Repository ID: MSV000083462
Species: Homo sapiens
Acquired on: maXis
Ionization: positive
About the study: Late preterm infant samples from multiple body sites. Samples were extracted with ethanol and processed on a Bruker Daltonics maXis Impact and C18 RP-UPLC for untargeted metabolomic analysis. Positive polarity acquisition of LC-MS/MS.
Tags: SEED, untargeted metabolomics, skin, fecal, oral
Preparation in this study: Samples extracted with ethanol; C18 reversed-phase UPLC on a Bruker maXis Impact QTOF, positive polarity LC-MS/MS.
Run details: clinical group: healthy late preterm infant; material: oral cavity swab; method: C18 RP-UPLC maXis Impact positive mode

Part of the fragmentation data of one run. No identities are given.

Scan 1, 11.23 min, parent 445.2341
177.0297; 8%
179.0668; 13%
259.0323; 11%
277.0502; 4%
315.0987; 13%
333.1123; 6%
337.1046; 4%
389.1725; 13%
443.3347; 100%
445.2335; 32%

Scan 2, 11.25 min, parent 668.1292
117.0920; 8%
157.1045; 4%
175.1335; 5%
186.1246; 5%
233.1750; 3%
313.2010; 4%
351.2241; 3%
371.2406; 4%
380.2494; 6%
380.7510; 3%
389.2521; 11%
409.2686; 9%
409.7691; 4%
438.2895; 9%
438.7914; 5%
447.2951; 12%
448.2965; 3%
467.3103; 10%
467.8118; 6%
496.3340; 8%
505.3378; 11%
506.3395; 4%
525.3524; 7%
554.3762; 4%
563.3811; 7%
564.3860; 3%
621.4199; 10%
668.1298; 100%

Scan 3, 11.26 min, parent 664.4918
117.0908; 57%
157.1043; 33%
175.1337; 61%
186.1254; 42%
233.1750; 37%
313.2003; 33%
331.2085; 26%
351.2259; 40%
371.2414; 31%
380.2482; 56%
380.7498; 25%
389.2533; 84%
409.2682; 72%
409.7711; 33%
438.2881; 66%
438.7929; 36%
447.2946; 100%
448.2977; 27%
467.3101; 72%
467.8131; 34%
496.3306; 49%
496.8355; 30%
505.3374; 82%
525.3539; 36%
554.3745; 26%
563.3813; 61%
621.4214; 64%
622.4276; 24%

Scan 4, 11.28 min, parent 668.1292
117.0916; 7%
175.1328; 4%
186.1250; 4%
233.1751; 3%
313.1990; 4%
331.2110; 3%
351.2270; 4%
380.2472; 8%
380.7494; 3%
389.2522; 10%
409.2692; 11%
409.7707; 4%
438.2905; 10%
438.7920; 5%
447.2948; 13%
448.2976; 3%
467.3113; 10%
467.8139; 5%
496.3325; 7%
496.8312; 4%
505.3370; 10%
506.3348; 3%
525.3539; 5%
554.3752; 4%
563.3798; 9%
621.4225; 10%
622.4292; 4%
668.1289; 100%

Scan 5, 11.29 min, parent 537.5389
281.2970; 16%
282.2803; 100%
283.2831; 21%
284.2883; 2%
299.3076; 23%
300.3099; 5%
318.7911; 2%
336.8022; 5%
354.8158; 3%
381.8036; 8%
426.7991; 6%
471.7997; 3%
489.8064; 3%
537.5399; 5%

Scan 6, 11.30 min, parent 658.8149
108.0871; 27%
115.0746; 21%
117.0915; 72%
157.1048; 30%
157.1212; 29%
175.1334; 57%
186.1265; 42%
233.1756; 36%
313.1994; 36%
342.2203; 33%
351.2282; 39%
371.2427; 25%
380.2472; 54%
389.2520; 79%
409.2692; 77%
409.7717; 26%
438.2910; 65%
438.7902; 47%
447.2932; 100%
448.2952; 21%
467.3128; 65%
467.8075; 24%
496.3311; 52%
496.8367; 25%
505.3349; 65%
525.3559; 21%
563.3798; 41%
621.4242; 46%

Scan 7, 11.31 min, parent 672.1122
117.0917; 4%
155.0784; 5%
174.0709; 10%
203.0926; 6%
209.0322; 6%
232.1143; 9%
249.0621; 6%
261.1323; 6%
305.0895; 3%
307.1079; 7%
365.1442; 4%
389.2500; 5%
423.1928; 5%
447.2973; 8%
505.3391; 6%
539.2745; 3%
563.3811; 8%
597.3161; 6%
621.4163; 7%
655.3589; 5%
667.7839; 4%
668.1268; 17%
668.4653; 100%
668.7990; 60%
669.1329; 28%
669.4667; 4%
669.8007; 5%
672.1193; 4%

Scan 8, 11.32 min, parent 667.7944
117.0916; 4%
157.1054; 2%
175.1334; 3%
186.1246; 3%
313.1982; 2%
331.2109; 3%
351.2253; 3%
371.2424; 2%
380.2476; 5%
380.7505; 2%
389.2527; 6%
409.2677; 6%
438.2910; 6%
438.7911; 3%
447.2956; 9%
448.2994; 2%
467.3106; 6%
467.8152; 3%
496.3326; 5%
496.8349; 2%
505.3347; 8%
525.3536; 3%
554.3708; 3%
563.3786; 7%
564.3835; 2%
621.4207; 7%
622.4326; 3%
667.7944; 100%

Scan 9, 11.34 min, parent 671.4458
203.0930; 3%
667.4586; 6%
667.7952; 71%
668.1292; 100%
668.4634; 59%
668.7963; 24%
669.1294; 7%
669.4679; 3%

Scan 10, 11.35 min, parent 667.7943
117.0912; 4%
175.1333; 3%
313.1999; 2%
331.2086; 2%
351.2262; 2%
371.2420; 2%
380.2481; 4%
389.2520; 5%
409.2702; 6%
409.7705; 2%
438.2911; 6%
438.7920; 3%
447.2935; 8%
448.2972; 2%
467.3105; 6%
467.8122; 2%
496.3307; 4%
496.8337; 2%
505.3366; 7%
506.3410; 2%
525.3547; 3%
525.8566; 2%
554.3716; 2%
563.3788; 6%
564.3829; 2%
621.4219; 7%
622.4229; 2%
667.7945; 100%

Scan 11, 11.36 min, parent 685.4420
99.0807; 1%
115.0750; 2%
117.0897; 1%
174.0718; 3%
175.0716; 1%
203.0955; 1%
232.1132; 1%
249.0639; 1%
261.1376; 2%
290.1576; 2%
437.2826; 1%
438.2928; 1%
467.3056; 1%
496.2767; 1%
496.3346; 1%
505.3404; 1%
506.3360; 1%
554.3779; 1%
561.3624; 1%
563.3765; 1%
608.4021; 1%
609.3960; 1%
621.4189; 1%
667.4704; 1%
667.7877; 3%
668.1235; 1%
679.4575; 2%
685.4393; 100%

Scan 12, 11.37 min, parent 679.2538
117.0923; 7%
337.1045; 58%
338.1096; 14%
365.1372; 100%
366.1407; 25%
367.1498; 3%
438.2873; 4%
439.2083; 4%
447.2873; 5%
467.3036; 5%
495.2684; 42%
496.2713; 10%
525.3611; 4%
551.3309; 38%
552.3350; 13%
553.3393; 3%
554.3833; 3%
554.8752; 3%
563.3752; 3%
607.3990; 43%
608.3937; 14%
609.3990; 3%
663.4554; 27%
664.4590; 11%
665.4583; 4%
676.7858; 7%
677.1201; 8%
677.4583; 7%

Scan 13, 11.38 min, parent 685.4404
99.0829; 2%
115.0750; 2%
117.0918; 2%
174.0738; 2%
203.0843; 2%
232.1180; 2%
249.0625; 1%
261.1353; 3%
379.2388; 2%
380.2451; 1%
409.2651; 2%
409.7659; 1%
429.2796; 1%
438.2960; 1%
445.2819; 2%
447.3001; 2%
467.8127; 1%
503.3211; 1%
505.3370; 2%
553.3436; 2%
563.3751; 2%
619.4042; 1%
621.4219; 2%
667.4564; 3%
667.7952; 2%
668.1255; 2%
679.4602; 2%
685.4395; 100%

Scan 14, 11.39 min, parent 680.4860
117.0909; 6%
186.1237; 3%
337.1053; 53%
338.1094; 15%
365.0550; 3%
365.1379; 100%
366.1382; 25%
389.2497; 3%
438.2925; 3%
445.2791; 4%
447.2925; 3%
467.3093; 3%
495.2654; 14%
496.2725; 5%
503.3231; 3%
505.3348; 5%
551.3335; 15%
552.3306; 6%
553.3412; 3%
554.3813; 3%
563.3842; 3%
607.3967; 15%
621.4167; 4%
663.4581; 11%
664.4617; 3%
677.1268; 12%
677.4609; 15%
678.1079; 3%

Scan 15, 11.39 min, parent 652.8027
79.0658; 4%
87.0441; 5%
99.0817; 5%
108.0838; 13%
115.0768; 4%
117.0919; 8%
137.1036; 6%
157.1235; 4%
166.1288; 3%
175.1331; 7%
233.1706; 5%
313.2028; 3%
331.2061; 4%
337.1061; 100%
338.1083; 25%
389.2523; 8%
447.2917; 7%
505.3350; 6%
621.4207; 4%

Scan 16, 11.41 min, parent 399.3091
115.9647; 16%
116.9694; 6%
133.9728; 7%
352.6825; 6%
399.3096; 100%

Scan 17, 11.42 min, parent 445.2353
105.0353; 8%
179.0704; 15%
259.0339; 9%
315.1012; 12%
337.1047; 7%
352.6787; 8%
353.1808; 6%
353.6842; 5%
354.6827; 4%
389.1720; 10%
443.2781; 7%
443.3358; 100%
445.2368; 40%

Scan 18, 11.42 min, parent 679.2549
99.0811; 4%
115.0762; 5%
117.0929; 4%
157.1228; 2%
174.0750; 2%
175.1348; 5%
233.1760; 2%
313.2039; 3%
337.1058; 46%
338.1088; 11%
365.1370; 100%
366.1416; 22%
389.2456; 2%
408.2666; 2%
447.2892; 3%
505.3319; 4%
525.3526; 2%
551.3207; 3%
554.3783; 2%
583.3931; 2%
607.3985; 5%
621.4133; 4%
661.4716; 3%
661.8071; 2%
663.4575; 3%
676.7922; 14%
677.1226; 18%
677.4589; 13%

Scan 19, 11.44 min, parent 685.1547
87.0457; 28%
115.0752; 46%
117.0905; 62%
175.1342; 55%
233.1759; 34%
371.2442; 33%
380.2477; 39%
389.2535; 37%
409.2683; 82%
409.7729; 29%
438.2925; 64%
447.2950; 84%
448.2974; 31%
467.3105; 100%
467.8155; 34%
496.3289; 71%
505.3301; 45%
506.3368; 29%
525.3539; 40%
554.3731; 34%
554.8799; 34%
561.3623; 33%
563.3820; 36%
621.4182; 73%
622.4268; 36%
667.7969; 31%
679.4606; 78%
680.4673; 46%

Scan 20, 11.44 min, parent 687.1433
115.0766; 4%
117.0915; 4%
157.1060; 5%
175.1351; 4%
186.1263; 5%
331.2098; 5%
351.2284; 4%
371.2420; 4%
380.2500; 5%
389.2538; 9%
409.2682; 9%
438.2922; 8%
438.7916; 4%
447.2933; 11%
467.3156; 8%
467.8116; 5%
496.3293; 4%
496.8340; 4%
503.3205; 4%
505.3403; 8%
554.3758; 4%
563.3826; 9%
621.4213; 6%
667.7968; 4%
679.4585; 11%
680.4655; 4%
685.4413; 15%
687.1427; 100%

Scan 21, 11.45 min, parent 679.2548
99.0810; 3%
115.0750; 4%
117.0906; 7%
157.1041; 3%
157.1226; 3%
175.1353; 5%
233.1780; 3%
337.1054; 51%
338.1088; 10%
365.1362; 100%
366.1405; 23%
367.1437; 4%
389.2524; 5%
409.2671; 8%
438.2870; 6%
447.2918; 4%
467.3126; 4%
496.3302; 4%
525.3577; 3%
551.3254; 4%
553.3694; 3%
563.3691; 4%
583.3985; 3%
621.4203; 3%
661.4642; 3%
676.7905; 15%
677.1236; 22%
677.4585; 9%

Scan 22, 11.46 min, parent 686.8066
99.0798; 2%
115.0755; 4%
117.0909; 5%
175.1331; 4%
313.1964; 2%
351.2280; 3%
371.2416; 2%
380.2487; 6%
389.2527; 5%
409.2638; 5%
409.7606; 2%
438.2890; 5%
438.7901; 3%
447.2959; 6%
467.3116; 7%
467.8140; 5%
496.3328; 7%
496.8318; 5%
503.3250; 2%
505.3365; 6%
525.3560; 3%
525.8623; 2%
563.3803; 6%
621.4194; 9%
622.4248; 2%
679.4666; 7%
680.4642; 2%
686.8066; 100%

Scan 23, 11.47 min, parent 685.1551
99.0796; 27%
117.0918; 75%
157.1036; 27%
157.1218; 28%
175.1322; 77%
186.1247; 30%
233.1772; 31%
313.2007; 37%
351.2274; 48%
371.2368; 38%
380.2469; 60%
389.2500; 65%
409.2678; 42%
409.7728; 27%
438.2911; 70%
438.7918; 46%
447.2963; 100%
467.3074; 73%
467.8096; 49%
496.3318; 76%
505.3393; 96%
506.3446; 38%
525.3536; 39%
563.3816; 60%
583.3971; 29%
621.4201; 66%
679.4658; 78%
680.4656; 36%

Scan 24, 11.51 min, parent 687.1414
117.0907; 5%
175.1337; 3%
186.1236; 3%
313.1970; 3%
351.2261; 3%
371.2422; 2%
380.2471; 3%
389.2535; 6%
409.2693; 6%
409.7701; 3%
438.2905; 7%
438.7922; 2%
447.2930; 7%
467.3119; 7%
467.8142; 4%
496.3331; 5%
496.8322; 2%
505.3358; 5%
525.3542; 5%
525.8525; 2%
554.3788; 2%
554.8728; 2%
563.3787; 5%
621.4188; 6%
679.4642; 6%
680.4633; 3%
685.4424; 2%
687.1423; 100%

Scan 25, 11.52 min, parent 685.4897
99.0800; 21%
117.0906; 66%
157.1033; 25%
175.1337; 33%
186.1243; 36%
233.1741; 29%
313.1978; 22%
351.2236; 23%
371.2400; 26%
380.2480; 45%
389.2515; 74%
409.2680; 61%
409.7705; 24%
438.2905; 84%
438.7946; 36%
447.2947; 100%
467.3107; 79%
467.8110; 31%
496.3330; 43%
496.8345; 32%
505.3371; 75%
506.3405; 21%
525.3543; 49%
554.3727; 37%
563.3759; 68%
621.4216; 71%
679.4625; 68%
680.4680; 34%

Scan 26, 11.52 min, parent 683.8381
117.0913; 62%
157.1220; 33%
175.1328; 47%
233.1757; 39%
313.1998; 38%
351.2245; 40%
366.1391; 34%
380.2495; 61%
380.7505; 32%
389.2532; 75%
409.2672; 88%
409.7699; 38%
438.2906; 96%
447.2935; 99%
448.2971; 36%
467.3124; 69%
467.8101; 46%
496.3301; 55%
496.8345; 36%
505.3383; 95%
525.3526; 55%
554.3774; 41%
563.3796; 75%
583.3980; 31%
621.4221; 100%
622.4268; 41%
679.4668; 68%
680.4670; 39%

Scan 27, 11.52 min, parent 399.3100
115.9645; 17%
117.9576; 7%
133.9743; 8%
177.0044; 6%
395.9660; 4%
399.3097; 100%

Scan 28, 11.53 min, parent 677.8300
117.0916; 9%
157.1243; 5%
175.1327; 9%
186.1239; 5%
233.1746; 7%
313.1978; 6%
337.1059; 46%
338.1104; 9%
351.2261; 6%
365.1367; 100%
366.1428; 16%
380.2477; 8%
389.2527; 10%
400.2615; 7%
409.2687; 12%
438.2895; 14%
438.7865; 8%
447.2943; 17%
467.3123; 16%
467.8107; 6%
496.3346; 8%
505.3379; 10%
525.3564; 10%
525.8576; 5%
554.3729; 5%
563.3776; 9%
583.3923; 6%
621.4178; 6%

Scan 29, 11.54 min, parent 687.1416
117.0920; 4%
175.1330; 3%
186.1252; 3%
313.2009; 2%
351.2269; 2%
371.2421; 2%
380.2467; 4%
389.2533; 6%
409.2682; 5%
409.7701; 3%
438.2910; 5%
438.7914; 3%
447.2936; 6%
467.3104; 5%
467.8145; 3%
496.3316; 4%
496.8362; 3%
505.3365; 5%
506.3421; 2%
525.3548; 3%
525.8566; 2%
554.3724; 3%
563.3785; 5%
621.4187; 5%
622.4236; 2%
679.4639; 6%
680.4667; 2%
687.1420; 100%

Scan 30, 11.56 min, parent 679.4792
115.0750; 9%
117.0921; 23%
157.1033; 9%
175.1340; 13%
186.1245; 14%
233.1755; 9%
313.1999; 8%
337.1057; 50%
351.2279; 11%
365.1377; 100%
366.1397; 15%
380.2482; 15%
389.2522; 24%
409.2687; 21%
409.7673; 8%
438.2898; 19%
438.7898; 8%
447.2950; 29%
467.3111; 19%
467.8170; 13%
487.3276; 7%
496.3349; 19%
505.3392; 22%
525.3563; 13%
554.3778; 7%
563.3813; 19%
621.4176; 17%
679.4719; 15%

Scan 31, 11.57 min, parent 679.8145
99.0803; 12%
117.0906; 30%
157.1248; 11%
175.1333; 31%
186.1252; 26%
233.1733; 13%
313.1989; 13%
337.1062; 49%
338.1087; 15%
351.2269; 10%
365.1364; 100%
366.1410; 30%
380.2492; 22%
389.2538; 30%
409.2681; 28%
409.7700; 10%
438.2890; 25%
438.7915; 13%
447.2929; 39%
448.2993; 10%
467.3092; 29%
496.3318; 18%
496.8360; 15%
505.3363; 31%
525.3519; 16%
554.3795; 10%
563.3794; 29%
621.4189; 23%

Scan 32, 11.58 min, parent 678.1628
99.0811; 9%
117.0910; 15%
157.1217; 12%
175.1329; 19%
186.1242; 10%
337.1064; 50%
338.1061; 10%
342.2200; 8%
351.2248; 12%
365.1375; 100%
366.1424; 15%
371.2417; 8%
380.2466; 16%
380.7489; 8%
389.2518; 20%
409.2688; 19%
438.2914; 15%
438.7951; 12%
447.2957; 29%
467.3105; 19%
467.8120; 9%
496.3307; 19%
496.8327; 12%
505.3354; 19%
525.3592; 11%
563.3799; 16%
583.4006; 9%
621.4193; 13%

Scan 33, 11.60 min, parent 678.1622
117.0907; 19%
157.1050; 9%
157.1230; 8%
175.1315; 21%
186.1248; 11%
215.1473; 12%
313.2006; 8%
337.1057; 47%
351.2248; 11%
365.1371; 100%
366.1400; 16%
380.2469; 17%
380.7452; 9%
389.2530; 19%
409.2679; 23%
409.7661; 12%
438.2898; 33%
438.7905; 12%
447.2956; 26%
448.3004; 10%
467.3098; 17%
467.8090; 12%
496.3329; 18%
505.3367; 25%
525.3535; 9%
563.3790; 10%
583.3948; 12%
621.4205; 8%

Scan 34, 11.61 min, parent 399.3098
115.9636; 16%
399.3110; 100%

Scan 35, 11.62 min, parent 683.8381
117.0910; 63%
157.1048; 27%
175.1336; 47%
186.1250; 37%
233.1747; 23%
313.1974; 36%
331.2093; 23%
351.2269; 30%
380.2482; 50%
389.2530; 74%
409.2686; 74%
409.7716; 29%
438.2900; 76%
438.7910; 43%
447.2933; 100%
448.2984; 24%
467.3099; 83%
467.8159; 33%
496.3319; 81%
496.8369; 28%
505.3365; 72%
506.3383; 24%
525.3513; 37%
554.3763; 31%
563.3795; 68%
621.4213; 68%
679.4632; 77%
680.4636; 30%

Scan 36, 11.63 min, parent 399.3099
115.9640; 16%
116.9735; 6%
117.9580; 5%
373.9764; 5%
399.3085; 100%

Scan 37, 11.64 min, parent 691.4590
117.0891; 3%
155.0796; 2%
157.1220; 4%
203.0908; 3%
247.0509; 3%
261.1371; 3%
290.1580; 2%
307.0990; 2%
365.1445; 3%
423.1885; 3%
447.2969; 2%
505.3374; 3%
563.3707; 4%
621.4202; 5%
655.3632; 2%
679.4688; 4%
687.1458; 5%
687.4763; 16%
687.8099; 100%
687.8815; 2%
688.1457; 77%
688.4811; 34%
688.8163; 5%
689.1492; 2%
691.4655; 4%

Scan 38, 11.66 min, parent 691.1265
686.8064; 2%
687.1431; 13%
687.4758; 100%
687.8100; 84%
688.1452; 41%
688.4797; 11%
688.8085; 3%

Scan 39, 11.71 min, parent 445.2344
177.0303; 5%
179.0696; 14%
315.0985; 8%
333.1093; 8%
337.1047; 12%
343.1710; 6%
389.1705; 16%
443.3362; 100%
445.2361; 32%

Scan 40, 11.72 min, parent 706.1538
115.0763; 4%
175.1341; 4%
290.1605; 3%
351.2262; 5%
365.1371; 100%
366.1407; 15%
380.2450; 5%
389.2492; 4%
408.2608; 4%
409.2679; 5%
437.2765; 3%
438.2915; 7%
438.7900; 3%
447.2950; 4%
467.3168; 4%
495.3210; 3%
496.8219; 3%
505.3329; 3%
525.3463; 4%
563.3812; 4%
621.4250; 3%
677.4404; 5%
679.4549; 4%
686.8068; 16%
687.1420; 12%
687.4786; 10%
687.8079; 4%
706.1519; 73%

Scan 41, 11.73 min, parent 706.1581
117.0906; 4%
175.1328; 5%
365.1372; 89%
366.1389; 13%
371.2410; 3%
380.2487; 5%
380.7520; 3%
387.2393; 4%
389.2553; 6%
408.2617; 4%
409.2693; 4%
409.7695; 4%
438.2831; 6%
438.7881; 3%
445.2839; 3%
447.2973; 6%
467.3124; 6%
467.8136; 4%
505.3343; 8%
525.3535; 4%
563.3839; 4%
612.4166; 3%
621.4295; 4%
679.4559; 5%
686.8105; 8%
687.1417; 12%
687.4761; 7%
706.1526; 100%

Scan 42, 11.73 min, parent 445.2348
179.0689; 16%
259.0344; 14%
277.0458; 5%
315.0985; 9%
333.1003; 9%
337.1087; 18%
389.1652; 13%
443.3370; 100%
445.2316; 20%

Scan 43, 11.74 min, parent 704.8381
115.0772; 5%
117.0924; 6%
157.1210; 4%
342.2177; 4%
365.1367; 100%
366.1390; 17%
380.2494; 6%
387.2361; 5%
389.2532; 6%
409.2672; 9%
409.7733; 4%
437.2849; 4%
438.2900; 8%
445.2805; 5%
447.2897; 8%
466.3032; 4%
496.3277; 4%
503.3188; 5%
505.3333; 9%
506.3351; 4%
525.3511; 5%
563.3732; 7%
612.4288; 5%
621.4265; 11%
679.4592; 9%
686.8049; 7%
687.1453; 8%
687.4732; 5%

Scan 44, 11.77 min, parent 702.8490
99.0800; 14%
117.0907; 32%
157.1220; 19%
175.1313; 21%
186.1259; 16%
215.1440; 15%
233.1744; 19%
351.2234; 16%
365.1371; 100%
380.2457; 28%
380.7529; 13%
389.2523; 40%
409.2676; 33%
438.2905; 28%
438.7942; 19%
447.2932; 31%
466.3004; 16%
467.3099; 32%
467.8095; 19%
496.3365; 27%
496.8320; 18%
503.3200; 14%
505.3375; 26%
525.3570; 22%
525.8553; 12%
563.3793; 31%
621.4153; 21%
679.4620; 26%

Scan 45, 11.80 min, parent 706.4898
117.0910; 5%
186.1244; 2%
313.1989; 2%
331.2102; 2%
342.2204; 2%
351.2272; 3%
365.1362; 26%
366.1385; 6%
380.2451; 5%
389.2523; 6%
409.2708; 4%
409.7689; 2%
438.2867; 6%
438.7900; 4%
447.2956; 6%
467.3081; 6%
467.8139; 4%
496.3339; 4%
496.8351; 2%
505.3380; 3%
525.3495; 4%
525.8536; 2%
554.3757; 2%
563.3803; 4%
621.4161; 3%
679.4615; 4%
686.8130; 2%
706.4885; 100%

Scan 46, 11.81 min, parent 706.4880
117.0910; 4%
175.1325; 3%
186.1228; 2%
331.2087; 2%
351.2278; 2%
365.1379; 20%
366.1396; 5%
371.2466; 2%
380.2455; 3%
389.2515; 4%
409.2659; 5%
409.7695; 2%
438.2885; 7%
438.7903; 3%
447.2905; 4%
467.3081; 5%
467.8130; 2%
496.3306; 5%
496.8294; 2%
505.3360; 4%
525.3521; 4%
525.8580; 4%
554.3760; 3%
554.8743; 2%
563.3773; 4%
621.4197; 4%
679.4637; 5%
706.4882; 100%

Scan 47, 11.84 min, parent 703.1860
117.0910; 59%
157.1214; 25%
175.1334; 55%
186.1243; 41%
233.1758; 32%
351.2269; 34%
365.1367; 100%
380.2458; 62%
389.2536; 51%
409.2680; 76%
409.7691; 39%
438.2909; 84%
438.7907; 47%
447.2943; 71%
467.3083; 85%
467.8132; 37%
496.3335; 75%
496.8339; 43%
505.3380; 74%
525.3516; 54%
525.8551; 26%
554.3790; 43%
554.8765; 26%
563.3815; 48%
583.3949; 28%
621.4176; 61%
679.4640; 57%
680.4642; 27%

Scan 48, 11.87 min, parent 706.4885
117.0906; 3%
175.1326; 2%
186.1240; 2%
233.1736; 2%
351.2240; 2%
365.1366; 10%
366.1399; 3%
371.2432; 2%
380.2454; 3%
389.2511; 4%
409.2696; 4%
409.7690; 3%
438.2892; 5%
438.7906; 2%
447.2938; 5%
467.3096; 5%
467.8137; 3%
496.3325; 4%
496.8319; 2%
505.3365; 4%
525.3541; 3%
525.8560; 3%
554.3724; 2%
563.3784; 3%
583.3949; 2%
621.4194; 4%
679.4634; 4%
706.4886; 100%

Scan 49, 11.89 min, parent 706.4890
117.0905; 3%
175.1326; 2%
186.1243; 2%
233.1756; 2%
313.1978; 2%
351.2242; 2%
365.1358; 7%
371.2408; 2%
380.2448; 4%
380.7481; 2%
389.2503; 3%
409.2668; 4%
409.7711; 2%
438.2884; 5%
438.7911; 2%
447.2922; 5%
467.3111; 5%
467.8095; 3%
496.3309; 4%
496.8334; 2%
505.3357; 4%
525.3532; 4%
554.3748; 2%
563.3765; 4%
621.4190; 4%
679.4614; 4%
680.4645; 2%
706.4880; 100%

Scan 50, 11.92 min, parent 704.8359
117.0915; 63%
157.1038; 34%
175.1333; 38%
186.1241; 37%
313.1976; 30%
351.2249; 30%
365.1364; 75%
371.2399; 28%
380.2453; 65%
389.2501; 72%
409.2674; 85%
409.7691; 33%
438.2876; 93%
438.7909; 40%
447.2930; 100%
467.3101; 81%
467.8113; 45%
496.3307; 67%
496.8324; 36%
505.3338; 79%
525.3535; 65%
525.8561; 31%
554.3748; 40%
563.3786; 63%
583.3930; 36%
621.4205; 80%
679.4620; 83%
680.4709; 27%

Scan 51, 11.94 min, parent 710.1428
365.1370; 12%
706.1515; 8%
706.4879; 99%
706.8224; 100%
707.1575; 64%
707.4913; 24%
707.8245; 9%
708.1646; 2%
